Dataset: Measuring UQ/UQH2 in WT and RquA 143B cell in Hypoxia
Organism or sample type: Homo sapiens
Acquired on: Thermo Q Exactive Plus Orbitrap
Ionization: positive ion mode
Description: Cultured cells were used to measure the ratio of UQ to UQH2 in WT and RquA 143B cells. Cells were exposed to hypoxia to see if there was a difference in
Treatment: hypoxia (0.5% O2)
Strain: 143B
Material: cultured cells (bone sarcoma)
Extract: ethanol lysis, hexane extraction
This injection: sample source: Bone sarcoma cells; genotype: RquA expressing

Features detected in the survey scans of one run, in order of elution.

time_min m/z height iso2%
3.93 730.577 1.7e5 -
3.93 839.084 1.0e5 -
3.93 777.557 8.6e4 -
3.93 830.685 7.1e4 -
3.93 761.302 6.7e4 -
3.93 860.604 6.1e4 -
3.93 867.666 1.1e5 -
3.93 751.556 6.6e4 -
3.93 609.576 3.5e4 -
3.93 846.644 1.1e5 -
3.93 854.700 1.1e5 -
3.93 841.714 1.7e5 -
3.93 829.679 1.4e5 -
3.93 869.684 6.9e4 -
3.93 819.616 5.7e4 -
3.94 703.780 5.4e4 -
3.94 733.454 5.3e4 -
3.94 855.692 4.5e4 -
3.94 818.593 1.1e5 -
3.94 788.497 9.6e4 -
3.94 631.625 8.4e4 -
3.94 786.483 8.4e4 -
3.94 642.656 6.9e4 -
3.94 626.616 6.3e4 -
3.94 884.612 5.3e4 -
3.94 761.482 8.9e4 -
3.94 757.569 6.4e4 -
3.94 732.338 5.3e4 -
3.94 804.567 1.1e5 -
3.94 872.702 7.2e4 -
3.94 777.671 1.2e5 -
3.95 694.562 4.0e4 -
3.95 804.593 1.2e5 -
3.95 647.457 9.8e4 -
3.95 680.483 3.6e4 -
3.96 853.684 1.4e5 -
3.96 817.053 1.1e5 -
3.96 789.505 7.4e4 -
3.96 664.459 5.3e4 -
3.96 818.692 6.9e4 -
